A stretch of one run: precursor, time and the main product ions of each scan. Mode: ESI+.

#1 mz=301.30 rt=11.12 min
71.084, 4%; 74.041, 3%; 75.026, 86%; 76.025, 6%
77.024, 4%; 88.058, 5%; 242.229, 17%; 243.224, 4%
243.235, 5%; 258.186, 6%; 286.222, 100%; 286.243, 6%
287.220, 33%; 288.213, 8%

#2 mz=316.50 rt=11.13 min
60.079, 7%; 75.023, 45%; 75.032, 9%; 118.033, 15%
182.191, 9%; 256.195, 7%; 256.207, 29%; 257.203, 7%
258.184, 15%; 258.209, 7%; 259.187, 7%; 274.225, 7%
312.360, 100%; 313.358, 20%

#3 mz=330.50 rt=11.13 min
75.025, 100%; 76.026, 8%; 77.023, 4%; 117.071, 16%
242.229, 5%; 286.219, 20%; 287.220, 6%; 328.265, 5%

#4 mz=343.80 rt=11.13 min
75.025, 100%; 76.026, 7%; 117.072, 22%; 230.208, 6%
230.213, 5%; 242.226, 14%; 242.231, 13%; 286.219, 85%
287.218, 23%; 288.213, 4%; 288.218, 5%; 288.223, 5%
288.227, 4%; 328.265, 4%

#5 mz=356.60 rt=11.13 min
75.025, 100%; 75.029, 63%; 76.027, 9%; 117.072, 30%
118.031, 27%; 182.188, 29%; 183.171, 12%; 226.181, 12%
256.207, 49%; 274.223, 12%; 284.206, 24%; 286.210, 33%
300.203, 10%; 352.286, 15%

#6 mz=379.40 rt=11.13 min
73.048, 43%; 75.026, 100%; 117.074, 39%; 118.030, 20%
256.209, 41%; 266.995, 55%; 267.996, 14%; 274.218, 16%
286.224, 77%; 287.225, 26%; 328.258, 33%; 328.268, 44%
355.073, 24%; 368.260, 37%

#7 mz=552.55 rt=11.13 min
75.025, 30%; 117.071, 51%; 117.079, 18%; 281.178, 17%
286.215, 100%; 286.236, 27%; 287.218, 20%; 287.227, 17%
328.263, 41%; 346.278, 51%; 347.279, 14%; 358.145, 17%
393.122, 14%; 397.219, 14%

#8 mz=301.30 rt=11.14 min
74.041, 4%; 75.025, 77%; 76.027, 5%; 88.054, 5%
117.071, 9%; 172.863, 3%; 242.209, 3%; 242.231, 18%
243.226, 4%; 248.988, 3%; 258.184, 6%; 286.219, 100%
287.223, 28%; 288.218, 8%

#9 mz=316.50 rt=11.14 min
60.080, 10%; 74.041, 8%; 75.026, 41%; 118.030, 19%
118.039, 5%; 256.202, 25%; 256.211, 27%; 258.182, 11%
258.195, 11%; 274.218, 8%; 274.230, 7%; 312.365, 100%
313.366, 26%; 314.370, 8%

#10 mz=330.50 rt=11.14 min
75.025, 100%; 76.025, 6%; 117.072, 15%; 242.231, 4%
286.217, 19%; 287.223, 6%; 328.266, 5%

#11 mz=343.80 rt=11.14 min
75.025, 100%; 76.027, 6%; 117.072, 24%; 118.071, 3%
230.211, 7%; 242.231, 17%; 243.233, 3%; 286.219, 99%
287.220, 27%; 288.218, 6%; 328.266, 5%

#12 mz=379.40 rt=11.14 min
73.046, 32%; 75.025, 100%; 117.072, 40%; 118.028, 24%
256.207, 54%; 257.208, 16%; 266.995, 60%; 274.218, 23%
281.048, 18%; 286.217, 73%; 287.223, 22%; 328.260, 35%
355.058, 23%; 368.257, 33%

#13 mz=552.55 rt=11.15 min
75.025, 40%; 117.071, 45%; 281.176, 21%; 286.222, 100%
287.213, 13%; 287.225, 25%; 328.260, 41%; 346.273, 48%
347.279, 13%; 357.150, 15%; 358.137, 15%; 358.153, 18%
393.114, 13%; 438.174, 15%

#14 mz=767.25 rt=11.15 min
285.051, 19%; 286.217, 19%; 328.263, 100%; 329.266, 31%
336.055, 28%; 338.046, 56%; 340.049, 48%; 342.039, 23%
346.280, 32%; 391.053, 29%; 393.052, 28%; 444.052, 26%
446.048, 28%; 448.049, 26%

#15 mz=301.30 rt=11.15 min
75.025, 79%; 76.024, 7%; 77.022, 5%; 88.060, 4%
117.071, 6%; 117.077, 5%; 118.033, 4%; 242.231, 18%
258.186, 5%; 286.217, 100%; 286.241, 7%; 287.225, 25%
287.234, 18%; 288.220, 5%

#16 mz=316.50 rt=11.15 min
60.081, 13%; 75.023, 37%; 86.096, 9%; 87.042, 9%
117.072, 11%; 118.028, 15%; 149.022, 7%; 256.209, 29%
257.210, 13%; 258.186, 27%; 274.220, 13%; 312.265, 8%
312.358, 100%; 313.363, 29%

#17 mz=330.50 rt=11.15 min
75.025, 100%; 76.026, 8%; 77.022, 3%; 117.071, 18%
242.231, 6%; 286.217, 22%; 287.220, 6%; 328.266, 6%

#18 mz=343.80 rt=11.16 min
75.025, 100%; 76.026, 3%; 117.072, 17%; 242.229, 6%
286.217, 40%; 287.220, 32%; 287.237, 6%

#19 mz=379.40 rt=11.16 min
73.045, 52%; 75.027, 100%; 117.074, 48%; 118.033, 21%
256.211, 50%; 266.997, 80%; 268.001, 42%; 268.997, 22%
286.200, 24%; 286.217, 87%; 287.223, 28%; 328.263, 43%
355.076, 38%; 368.258, 34%

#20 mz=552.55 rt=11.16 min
75.025, 30%; 117.071, 40%; 135.083, 12%; 286.198, 13%
286.222, 100%; 287.220, 27%; 328.263, 37%; 329.268, 12%
346.273, 59%; 347.273, 15%; 358.150, 16%; 358.161, 16%
438.174, 16%; 449.795, 13%

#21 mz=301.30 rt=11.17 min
71.085, 3%; 75.024, 94%; 76.025, 6%; 77.019, 4%
77.025, 4%; 88.058, 6%; 117.069, 5%; 242.232, 16%
243.235, 4%; 258.181, 5%; 286.197, 4%; 286.219, 100%
287.222, 25%; 288.224, 8%

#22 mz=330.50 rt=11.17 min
75.024, 100%; 76.026, 7%; 117.072, 15%; 242.228, 4%
242.235, 3%; 286.219, 18%; 287.217, 4%; 287.222, 5%
328.265, 5%

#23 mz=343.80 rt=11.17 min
75.024, 100%; 76.025, 5%; 117.072, 26%; 230.210, 4%
242.228, 9%; 286.219, 64%; 287.222, 16%; 288.212, 4%
288.217, 5%; 288.224, 4%; 328.270, 3%

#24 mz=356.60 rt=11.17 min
75.026, 100%; 103.075, 21%; 117.071, 35%; 118.029, 28%
182.189, 35%; 183.175, 16%; 200.200, 12%; 256.206, 64%
256.227, 13%; 257.214, 18%; 274.218, 16%; 284.199, 25%
286.216, 18%; 352.282, 14%

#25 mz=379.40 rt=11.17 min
75.026, 100%; 117.071, 53%; 118.029, 21%; 256.206, 59%
257.207, 15%; 266.997, 27%; 274.213, 22%; 286.202, 17%
286.219, 84%; 287.220, 25%; 300.193, 17%; 328.255, 27%
328.265, 26%; 368.260, 42%

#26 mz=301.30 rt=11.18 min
71.086, 3%; 75.026, 94%; 76.026, 6%; 77.024, 4%
88.056, 4%; 118.030, 4%; 242.226, 17%; 243.239, 5%
256.204, 4%; 258.188, 5%; 286.219, 100%; 287.215, 36%
288.220, 9%; 288.232, 6%

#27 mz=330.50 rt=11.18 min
75.025, 100%; 76.026, 6%; 117.072, 15%; 242.228, 5%
286.219, 19%; 287.217, 4%; 287.224, 5%; 328.265, 5%

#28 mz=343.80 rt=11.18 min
75.026, 91%; 76.024, 5%; 76.027, 6%; 117.072, 29%
230.210, 7%; 242.228, 15%; 286.219, 100%; 287.217, 27%
287.222, 27%; 288.215, 7%; 288.220, 7%; 288.225, 6%
328.263, 5%; 328.268, 6%

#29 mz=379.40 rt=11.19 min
73.046, 60%; 75.025, 100%; 117.071, 56%; 118.028, 25%
250.968, 20%; 256.213, 46%; 266.997, 73%; 267.998, 19%
286.219, 81%; 287.220, 45%; 328.260, 42%; 328.270, 43%
355.070, 26%; 368.257, 40%

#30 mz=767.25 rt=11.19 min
117.071, 25%; 286.219, 16%; 328.263, 100%; 329.270, 26%
336.047, 18%; 336.057, 23%; 338.051, 40%; 340.043, 32%
346.275, 27%; 368.260, 16%; 391.049, 19%; 393.049, 17%
444.054, 19%; 446.054, 18%

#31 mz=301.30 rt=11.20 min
75.025, 80%; 88.057, 4%; 242.218, 6%; 242.229, 19%
242.235, 14%; 243.228, 4%; 243.233, 4%; 258.188, 5%
286.217, 100%; 287.215, 29%; 287.225, 32%; 288.211, 5%
288.218, 6%; 288.223, 5%

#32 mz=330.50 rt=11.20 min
75.025, 100%; 76.026, 8%; 77.022, 3%; 117.072, 17%
242.229, 6%; 286.217, 21%; 287.215, 4%; 287.222, 6%
328.265, 6%

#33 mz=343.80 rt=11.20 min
75.026, 100%; 76.026, 6%; 77.022, 3%; 117.072, 26%
230.213, 5%; 242.229, 9%; 286.217, 76%; 287.222, 19%
288.220, 5%; 328.268, 4%

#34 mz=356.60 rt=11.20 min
75.026, 87%; 87.041, 15%; 103.074, 100%; 104.077, 12%
117.072, 25%; 118.030, 14%; 175.131, 11%; 182.188, 18%
183.171, 11%; 256.209, 42%; 257.208, 12%; 274.230, 11%
284.202, 15%; 286.212, 35%

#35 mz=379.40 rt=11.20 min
73.048, 31%; 75.025, 100%; 117.074, 48%; 118.030, 20%
256.207, 59%; 266.997, 64%; 274.223, 26%; 286.222, 76%
287.225, 24%; 328.271, 35%; 355.058, 22%; 355.079, 22%
368.257, 36%; 368.271, 25%

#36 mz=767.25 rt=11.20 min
117.072, 14%; 285.049, 17%; 286.219, 15%; 328.265, 100%
329.271, 35%; 336.055, 26%; 338.051, 43%; 340.049, 37%
342.044, 16%; 346.275, 23%; 391.053, 22%; 393.050, 19%
444.057, 22%; 446.057, 21%

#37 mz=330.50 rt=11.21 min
75.024, 100%; 76.026, 8%; 77.023, 3%; 117.072, 17%
242.230, 5%; 286.219, 21%; 287.222, 6%; 328.265, 5%

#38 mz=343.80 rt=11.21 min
75.024, 100%; 76.026, 9%; 77.022, 4%; 88.057, 3%
117.072, 26%; 230.206, 5%; 242.228, 12%; 286.219, 75%
287.222, 20%; 288.217, 5%; 328.265, 3%

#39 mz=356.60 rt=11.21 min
75.026, 55%; 87.041, 13%; 89.059, 7%; 103.074, 100%
117.074, 15%; 118.033, 12%; 163.132, 7%; 175.131, 15%
182.189, 15%; 256.206, 25%; 257.210, 7%; 274.225, 7%
284.204, 9%; 286.219, 19%

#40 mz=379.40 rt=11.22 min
73.046, 59%; 75.024, 100%; 117.072, 58%; 118.033, 23%
256.209, 58%; 266.995, 69%; 274.225, 23%; 286.216, 82%
287.212, 30%; 287.234, 23%; 300.200, 18%; 328.268, 34%
329.270, 18%; 368.254, 40%

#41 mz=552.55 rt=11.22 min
75.026, 41%; 75.031, 13%; 117.072, 48%; 133.087, 11%
281.052, 12%; 286.221, 100%; 287.222, 23%; 328.260, 43%
346.275, 48%; 347.273, 15%; 358.136, 14%; 358.152, 14%
399.149, 15%; 438.164, 14%

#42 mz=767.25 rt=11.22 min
117.072, 18%; 328.265, 100%; 329.265, 23%; 336.039, 21%
338.048, 47%; 340.051, 30%; 346.280, 25%; 368.265, 17%
391.044, 20%; 391.058, 19%; 393.049, 21%; 444.060, 20%
446.051, 30%; 448.049, 17%

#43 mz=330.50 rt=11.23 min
75.025, 100%; 76.026, 7%; 77.023, 3%; 117.072, 16%
242.229, 5%; 286.219, 21%; 287.218, 15%; 287.223, 15%
328.263, 5%

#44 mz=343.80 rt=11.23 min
75.025, 100%; 76.027, 5%; 117.072, 23%; 230.209, 3%
242.231, 8%; 286.219, 58%; 287.220, 15%; 288.220, 4%
328.266, 3%

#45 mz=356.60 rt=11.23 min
75.025, 53%; 75.029, 25%; 87.043, 20%; 101.095, 12%
103.074, 100%; 104.077, 15%; 117.071, 27%; 118.033, 12%
175.131, 17%; 182.191, 19%; 256.200, 25%; 256.209, 26%
284.206, 12%; 286.217, 25%

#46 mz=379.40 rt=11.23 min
73.046, 50%; 75.020, 22%; 75.026, 100%; 117.072, 30%
118.028, 25%; 256.207, 53%; 257.210, 16%; 267.000, 34%
274.216, 29%; 286.215, 69%; 287.223, 29%; 300.198, 16%
328.273, 21%; 368.252, 26%

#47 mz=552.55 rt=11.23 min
75.025, 25%; 117.071, 40%; 281.046, 13%; 286.222, 100%
287.215, 17%; 287.230, 23%; 328.268, 56%; 346.280, 56%
347.276, 14%; 347.287, 14%; 358.155, 13%; 399.155, 17%
436.169, 13%; 438.177, 17%

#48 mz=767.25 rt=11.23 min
285.049, 19%; 287.043, 16%; 328.266, 100%; 329.263, 22%
336.052, 30%; 338.046, 55%; 340.046, 52%; 342.034, 24%
346.270, 24%; 346.280, 23%; 391.053, 26%; 393.041, 23%
444.064, 26%; 446.054, 26%

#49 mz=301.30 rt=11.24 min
75.025, 76%; 76.025, 7%; 77.022, 4%; 88.060, 4%
117.071, 4%; 118.031, 3%; 242.231, 17%; 243.237, 4%
258.186, 4%; 286.220, 100%; 287.223, 24%; 287.242, 6%
288.218, 6%; 288.230, 5%

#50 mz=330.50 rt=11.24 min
75.025, 100%; 76.026, 8%; 77.023, 3%; 117.071, 16%
242.227, 5%; 242.235, 4%; 286.217, 20%; 287.215, 5%
287.220, 5%; 287.225, 5%; 328.266, 5%

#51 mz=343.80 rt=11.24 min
75.026, 100%; 76.025, 5%; 117.073, 22%; 230.207, 5%
242.231, 10%; 286.217, 70%; 287.220, 78%; 287.242, 11%
288.220, 4%; 328.266, 4%

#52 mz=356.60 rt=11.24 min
75.025, 40%; 87.042, 12%; 101.093, 7%; 103.076, 100%
117.074, 9%; 118.027, 10%; 118.034, 11%; 175.129, 12%
175.139, 8%; 182.190, 17%; 183.175, 10%; 256.211, 22%
284.202, 11%; 286.222, 12%

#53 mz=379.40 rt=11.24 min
73.046, 50%; 75.026, 100%; 117.074, 55%; 118.031, 29%
149.021, 21%; 256.207, 67%; 266.997, 58%; 274.221, 31%
286.217, 82%; 287.220, 36%; 328.256, 38%; 328.268, 37%
355.071, 19%; 368.258, 38%

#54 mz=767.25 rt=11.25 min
117.074, 18%; 285.049, 21%; 328.266, 100%; 329.271, 27%
336.058, 33%; 338.049, 53%; 340.046, 44%; 342.042, 23%
346.281, 32%; 391.050, 31%; 393.053, 24%; 444.055, 26%
446.055, 28%; 499.062, 19%

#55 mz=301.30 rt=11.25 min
71.087, 4%; 75.026, 93%; 76.022, 6%; 88.056, 4%
117.072, 4%; 242.233, 14%; 243.226, 4%; 243.237, 5%
258.189, 6%; 286.198, 4%; 286.219, 100%; 287.215, 31%
288.208, 7%; 288.223, 7%

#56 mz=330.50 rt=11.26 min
75.025, 100%; 76.026, 8%; 77.023, 3%; 117.071, 16%
242.229, 5%; 286.219, 21%; 287.223, 6%; 328.266, 6%

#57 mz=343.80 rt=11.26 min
75.025, 100%; 76.026, 4%; 117.072, 25%; 230.213, 4%
242.229, 9%; 286.217, 63%; 287.223, 17%; 288.220, 4%

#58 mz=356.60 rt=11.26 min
75.025, 67%; 87.045, 21%; 89.062, 10%; 101.095, 10%
103.074, 100%; 117.071, 27%; 117.079, 18%; 118.033, 12%
163.130, 12%; 175.135, 14%; 182.191, 16%; 256.209, 46%
284.209, 15%; 286.217, 31%

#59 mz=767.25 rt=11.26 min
286.222, 15%; 328.263, 100%; 329.273, 25%; 336.050, 24%
338.051, 37%; 340.041, 28%; 342.041, 15%; 346.273, 29%
368.249, 14%; 391.056, 18%; 393.053, 16%; 444.058, 17%
446.060, 22%; 448.053, 17%

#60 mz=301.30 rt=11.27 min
75.026, 65%; 242.226, 13%; 242.231, 11%; 243.235, 5%
286.219, 100%; 287.210, 13%; 287.220, 26%; 287.225, 27%
287.230, 23%; 287.242, 9%; 288.211, 6%; 288.215, 5%
288.223, 6%; 288.227, 5%

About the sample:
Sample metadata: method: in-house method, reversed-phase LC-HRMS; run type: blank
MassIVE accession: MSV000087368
